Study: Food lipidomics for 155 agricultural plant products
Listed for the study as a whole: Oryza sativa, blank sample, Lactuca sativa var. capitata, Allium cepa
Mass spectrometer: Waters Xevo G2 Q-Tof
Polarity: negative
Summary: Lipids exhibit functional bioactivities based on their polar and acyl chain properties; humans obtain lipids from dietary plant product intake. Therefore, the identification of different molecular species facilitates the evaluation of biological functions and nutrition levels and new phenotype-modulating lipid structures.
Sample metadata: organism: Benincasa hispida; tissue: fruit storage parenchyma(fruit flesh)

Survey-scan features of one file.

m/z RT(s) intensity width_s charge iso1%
110.044 734 2.4e2 3 - -
199.803 734 4.3e2 2 - -
318.721 734 2.0e2 5 - -
195.812 735 3.3e2 6 - -
696.469 735 2.3e2 2 - -
162.894 735 1.6e2 4 - -
322.713 735 4.1e2 6 - -
142.881 735 2.2e2 2 - -
148.054 735 1.8e2 5 - -
299.206 736 3.5e2 1 - -
134.041 736 3.0e2 1 - -
245.951 736 2.2e2 2 - -
142.885 736 2.7e2 1 - -
221.838 736 2.1e2 3 - -
148.051 736 2.0e2 2 - -
139.006 736 1.7e2 3 - -
221.846 736 2.3e2 2 - -
162.840 737 1.7e2 2 - -
134.035 737 2.0e2 1 - -
120.023 737 3.5e2 2 - -
107.027 737 2.0e2 3 - -
669.468 737 1.6e2 2 - -
160.891 738 2.2e2 2 - -
136.054 738 3.4e2 3 - -
187.941 738 2.1e2 2 - -
243.953 738 1.9e2 3 - -
299.201 738 4.8e2 3 - -
123.057 738 4.7e2 2 - -
156.898 738 1.8e2 1 - -
182.839 739 2.0e2 4 - -
199.805 739 1.9e2 2 - -
124.049 739 3.9e2 2 - -
320.720 739 2.6e2 2 - -
671.463 739 5.4e2 2 - -
106.042 739 3.9e2 2 - -
100.931 739 3.0e2 2 - -
693.441 739 3.1e2 2 - -
146.969 740 4.0e2 2 - -
157.932 740 1.6e2 2 - -
485.274 740 3.6e2 1 - -
204.936 740 1.6e2 2 - -
130.041 740 2.7e2 1 - -
123.055 741 2.9e2 4 - -
162.840 741 1.6e2 2 - -
144.879 741 3.6e2 5 - -
322.717 741 3.3e2 3 - -
257.814 741 3.0e2 1 - -
162.897 741 2.3e2 2 - -
107.027 741 1.8e2 4 - -
695.465 741 4.1e2 3 - -
121.040 741 1.9e2 2 - -
148.054 742 3.8e2 2 - -
320.718 742 3.9e2 5 - -
318.715 742 1.6e2 1 - -
257.822 743 2.4e2 2 - -
187.943 743 2.1e2 2 - -
696.461 743 2.8e2 3 - -
324.712 743 2.4e2 5 - -
139.009 743 2.0e2 2 - -
159.976 743 1.9e2 3 - -
195.816 743 3.1e2 3 - -
672.481 743 2.6e2 2 - -
125.035 743 2.0e2 3 - -
142.878 744 3.8e2 3 - -
669.443 744 3.8e2 2 - -
182.834 744 3.7e2 3 - -
255.814 744 2.5e2 3 - -
243.904 744 2.2e2 2 - -
137.008 744 1.9e2 3 - -
157.931 744 1.8e2 3 - -
156.893 744 1.6e2 2 - -
299.199 745 4.9e2 5 - -
322.721 745 2.7e2 2 - -
670.447 745 2.0e2 2 - -
669.457 746 3.4e2 2 - -
123.057 746 1.9e2 2 - -
697.481 746 1.7e2 7 - -
255.822 746 2.0e2 4 - -
197.811 747 4.7e2 3 - -
139.008 747 1.6e2 2 - -
119.946 747 2.0e2 2 - -
124.052 747 2.1e2 2 - -
137.032 747 1.9e2 2 - -
146.967 748 4.5e2 3 - -
142.887 748 2.4e2 4 - -
123.057 748 3.0e2 1 - -
106.040 748 2.0e2 2 - -
672.470 748 2.4e2 4 - -
146.962 749 3.6e2 3 - -
107.027 749 1.9e2 2 - -
136.055 749 1.8e2 2 - -
299.196 749 4.2e2 2 - -
693.454 749 3.4e2 4 - -
127.052 749 1.7e2 3 - -
142.883 750 4.2e2 6 - -
199.801 750 2.2e2 5 - -
123.054 750 1.7e2 3 - -
669.451 750 3.7e2 3 - -
243.904 751 3.2e2 2 - -
134.038 751 2.1e2 3 - -
231.936 751 3.0e2 2 - -
119.025 752 3.4e2 1 - -
324.717 752 2.1e2 3 - -
219.844 752 3.5e2 2 - -
142.887 753 2.7e2 2 - -
257.818 753 2.6e2 2 - -
322.714 753 4.9e2 2 - -
197.808 753 4.0e2 2 - -
195.813 753 3.3e2 6 - -
695.470 754 2.8e2 3 - -
110.036 754 2.2e2 1 - -
182.838 754 1.8e2 5 - -
318.713 754 3.7e2 1 - -
139.001 754 1.7e2 3 - -
430.625 754 1.7e2 3 - -
243.903 754 3.5e2 5 - -
221.840 754 2.8e2 1 - -
120.053 754 2.6e2 2 - -
754.421 754 2.1e2 1 - -
322.724 755 4.4e2 2 - -
137.033 755 1.8e2 2 - -
142.882 755 2.9e2 2 - -
130.039 755 2.1e2 2 - -
136.054 755 2.8e2 4 - -
696.474 756 4.4e2 3 - -
187.944 756 3.6e2 1 - -
144.885 756 3.3e2 2 - -
693.456 756 3.0e2 2 - -
139.012 756 2.8e2 2 - -
199.802 756 2.2e2 3 - -
197.810 757 4.1e2 5 - -
288.752 757 2.8e2 2 - -
130.042 757 2.6e2 2 - -
162.840 757 1.7e2 3 - -
139.053 757 1.6e2 3 - -
137.010 757 3.3e2 2 - -
672.467 757 2.2e2 2 - -
221.845 757 1.6e2 2 - -
106.041 758 4.7e2 2 - -
144.881 758 4.5e2 2 - -
324.711 758 3.2e2 2 - -
318.721 758 1.6e2 2 - -
195.811 758 3.2e2 2 - -
231.932 758 2.9e2 1 - -
123.055 759 2.1e2 3 - -
142.886 760 3.7e2 2 - -
124.051 760 2.2e2 3 - -
320.718 760 4.6e2 4 - -
219.848 760 4.0e2 3 - -
696.481 761 2.8e2 2 - -
693.449 762 3.8e2 4 - -
134.038 762 2.9e2 2 - -
174.956 762 1.8e2 1 - -
181.938 762 1.6e2 2 - -
697.487 762 2.7e2 3 - -
261.898 762 2.0e2 2 - -
130.040 762 1.7e2 2 - -
322.720 762 4.4e2 2 - -
670.458 763 3.9e2 2 - -
144.881 763 3.4e2 8 - -
255.821 763 2.4e2 2 - -
695.470 763 5.3e2 9 - -
324.716 763 1.6e2 2 - -
162.895 764 1.6e2 2 - -
137.013 764 3.0e2 5 - -
126.033 764 2.3e2 1 - -
221.843 765 4.3e2 5 - -
160.893 765 2.8e2 4 - -
107.024 765 2.0e2 4 - -
320.712 765 2.8e2 2 - -
120.056 765 1.7e2 2 - -
769.430 765 1.7e2 1 - -
121.042 766 3.1e2 3 - -
189.861 766 2.1e2 3 - -
146.962 766 3.2e2 2 - -
299.196 766 1.8e2 2 - -
257.819 766 2.4e2 3 - -
174.957 766 1.6e2 4 - -
219.848 767 5.6e2 4 - -
197.805 767 3.7e2 2 - -
158.977 767 5.5e2 4 - -
160.841 767 2.5e2 2 - -
691.441 767 2.1e2 4 - -
199.806 767 1.8e2 3 - -
261.892 767 1.7e2 2 - -
146.965 768 4.5e2 5 - -
122.036 768 1.7e2 2 - -
142.881 768 5.1e2 3 - -
197.813 768 4.8e2 2 - -
195.811 768 2.7e2 2 - -
136.049 768 1.7e2 3 - -
134.037 769 4.5e2 2 - -
189.858 769 2.8e2 3 - -
691.450 769 1.7e2 2 - -
257.823 769 2.6e2 5 - -
261.892 769 2.8e2 1 - -
136.053 770 3.0e2 2 - -
137.012 770 2.5e2 1 - -
673.468 770 2.3e2 2 - -
144.925 770 1.9e2 2 - -
100.932 770 4.3e2 4 - -
110.037 770 2.2e2 1 - -
187.940 770 1.6e2 2 - -
219.843 770 3.8e2 3 - -
144.882 771 3.6e2 1 - -
162.843 771 3.4e2 3 - -
124.053 771 3.1e2 2 - -
243.896 771 4.2e2 1 - -
106.046 771 2.1e2 2 - -
187.861 772 2.9e2 2 - -
191.860 773 3.6e2 2 - -
142.881 773 3.0e2 6 - -
216.879 773 2.9e2 2 - -
106.041 773 1.9e2 1 - -
146.967 773 5.2e2 3 - -
695.474 774 3.9e2 3 - -
243.901 774 3.8e2 3 - -
100.939 774 2.5e2 2 - -
672.466 774 4.8e2 4 - -
710.409 774 1.7e2 3 - -
219.848 774 5.3e2 2 - -
672.478 774 3.7e2 2 - -
710.899 774 1.8e2 4 - -
158.975 774 4.0e2 2 - -
100.931 775 3.0e2 1 - -
669.458 775 5.3e2 5 - -
697.478 775 2.4e2 3 - -
320.717 775 4.3e2 5 - -
148.052 775 2.6e2 1 - -
160.843 775 2.3e2 6 - -
125.033 775 1.7e2 5 - -
113.001 775 1.7e2 3 - -
216.882 776 2.2e2 3 - -
144.880 776 4.8e2 2 - -
187.861 776 2.0e2 2 - -
189.859 777 3.6e2 5 - -
100.936 777 3.7e2 2 - -
146.964 777 4.7e2 3 - -
127.051 777 2.2e2 2 - -
137.011 777 1.9e2 3 - -
243.904 777 1.6e2 3 - -
695.468 778 3.5e2 8 - -
130.968 778 2.4e2 1 - -
691.431 778 2.4e2 3 - -
322.713 778 3.9e2 3 - -
669.446 778 5.4e2 1 - -
123.056 778 3.4e2 1 - -
142.885 778 2.9e2 2 - -
697.483 778 2.5e2 3 - -
160.840 778 2.0e2 2 - -
174.957 779 4.8e2 4 - -
162.839 779 4.4e2 11 - -
324.711 779 2.7e2 2 - -
671.460 779 5.0e2 2 - -
158.980 779 2.1e2 2 - -
304.914 780 2.3e2 2 - -
180.927 780 2.1e2 6 - -
320.716 780 3.2e2 4 - -
107.025 780 2.0e2 5 - -
191.858 780 1.8e2 3 - -
133.041 780 1.6e2 4 - -
318.726 781 1.8e2 2 - -
142.886 781 2.1e2 3 - -
225.930 781 1.7e2 2 - -
182.923 781 2.2e2 2 - -
696.462 781 2.9e2 2 - -
134.035 782 2.7e2 1 - -
695.490 782 2.1e2 2 - -
141.870 782 1.9e2 4 - -
162.842 782 4.0e2 6 - -
324.713 783 3.0e2 4 - -
130.964 783 2.4e2 2 - -
124.047 783 2.5e2 1 - -
693.464 784 2.7e2 2 - -
164.835 784 2.6e2 2 - -
112.999 784 2.0e2 3 - -
189.860 785 3.2e2 3 - -
180.916 785 2.4e2 2 - -
144.880 785 3.7e2 2 - -
123.057 785 2.3e2 1 - -
160.842 785 5.6e2 4 - -
320.720 785 4.6e2 5 - -
106.041 785 2.4e2 2 - -
182.920 785 1.8e2 3 - -
671.469 786 2.8e2 4 - -
146.962 786 2.7e2 2 - -
132.868 786 3.6e2 2 - -
130.042 786 1.6e2 3 - -
134.036 786 3.3e2 2 - -
144.884 786 2.6e2 2 - -
221.839 787 3.5e2 2 - -
106.039 787 2.2e2 1 - -
134.866 788 2.3e2 3 - -
695.486 788 2.0e2 2 - -
123.057 788 2.0e2 2 - -
107.025 788 1.7e2 1 - -
162.837 788 4.2e2 4 - -
141.869 788 2.4e2 3 - -
669.464 788 2.2e2 3 - -
263.891 788 1.7e2 2 - -
142.881 788 2.6e2 2 - -
197.805 788 2.1e2 1 - -
121.040 789 4.0e2 2 - -
160.842 789 3.6e2 2 - -
146.880 789 1.9e2 1 - -
174.954 789 2.9e2 2 - -
180.923 789 2.6e2 3 - -
174.958 789 3.4e2 4 - -
261.895 789 2.6e2 2 - -
214.880 790 2.0e2 2 - -
144.878 790 2.8e2 2 - -
134.039 790 2.5e2 2 - -
180.927 790 2.2e2 2 - -
199.805 791 4.1e2 1 - -
322.712 791 2.9e2 2 - -
160.843 791 4.6e2 2 - -
278.740 791 2.2e2 3 - -
141.867 791 2.0e2 1 - -
182.920 792 2.9e2 3 - -
304.914 792 2.6e2 2 - -
324.708 792 2.4e2 2 - -
195.811 793 2.5e2 2 - -
257.821 793 2.1e2 2 - -
261.892 793 2.8e2 2 - -
189.858 793 5.3e2 2 - -
136.053 793 2.0e2 1 - -
146.941 793 1.8e2 1 - -
144.884 793 2.3e2 5 - -
210.955 794 4.7e2 2 - -
146.965 794 2.8e2 4 - -
122.895 794 2.1e2 2 - -
174.957 794 3.1e2 5 - -
143.867 794 2.5e2 2 - -
180.923 794 4.0e2 4 - -
137.011 794 1.8e2 1 - -
148.049 795 3.0e2 1 - -
121.039 795 2.0e2 3 - -
136.051 795 1.6e2 1 - -
141.868 795 3.1e2 2 - -
191.858 795 2.4e2 1 - -
320.717 795 3.0e2 3 - -
322.716 795 2.3e2 1 - -
219.843 795 3.9e2 3 - -
188.973 795 1.6e2 3 - -
168.887 796 3.0e2 3 - -
144.879 796 2.1e2 2 - -
206.975 796 2.0e2 2 - -
276.736 796 3.2e2 2 - -
210.947 797 3.0e2 3 - -
255.825 797 2.5e2 5 - -
136.866 797 2.2e2 5 - -
143.864 797 2.1e2 3 - -
122.036 798 2.1e2 3 - -
257.821 798 2.0e2 3 - -
322.712 798 3.1e2 2 - -
132.870 798 5.6e2 4 - -
320.718 798 4.0e2 2 - -
166.905 798 1.9e2 3 - -
195.815 799 2.6e2 2 - -
197.808 799 3.5e2 2 - -
136.054 799 2.2e2 2 - -
276.737 799 2.0e2 2 - -
142.881 800 3.5e2 1 - -
206.970 800 2.2e2 4 - -
164.836 800 2.0e2 2 - -
243.899 800 2.6e2 2 - -
148.049 800 2.4e2 2 - -
102.952 800 1.7e2 1 - -
219.846 800 3.8e2 3 - -
210.950 800 2.6e2 3 - -
178.981 800 1.8e2 2 - -
134.035 801 2.4e2 4 - -
195.809 801 3.4e2 3 - -
232.764 802 2.8e2 3 - -
144.882 803 2.5e2 4 - -
214.883 803 2.7e2 1 - -
167.875 803 2.5e2 2 - -
276.741 803 2.6e2 3 - -
182.923 804 5.1e2 4 - -
136.859 804 2.0e2 4 - -
178.975 804 1.8e2 3 - -
136.864 804 3.2e2 2 - -
160.843 804 3.9e2 1 - -
168.885 804 2.7e2 2 - -
232.766 804 2.6e2 2 - -
141.872 804 2.1e2 2 - -
168.890 805 3.5e2 2 - -
203.942 805 2.2e2 2 - -
148.047 805 1.9e2 2 - -
180.839 805 5.0e2 10 - -
276.746 805 2.6e2 2 - -
219.848 805 3.4e2 2 - -
160.840 805 2.1e2 1 - -
134.037 805 1.7e2 2 - -
320.719 806 2.4e2 1 - -
166.910 806 1.6e2 3 - -
143.865 806 1.6e2 3 - -
141.865 806 2.8e2 3 - -
256.956 806 2.0e2 5 - -
195.812 807 4.3e2 2 - -
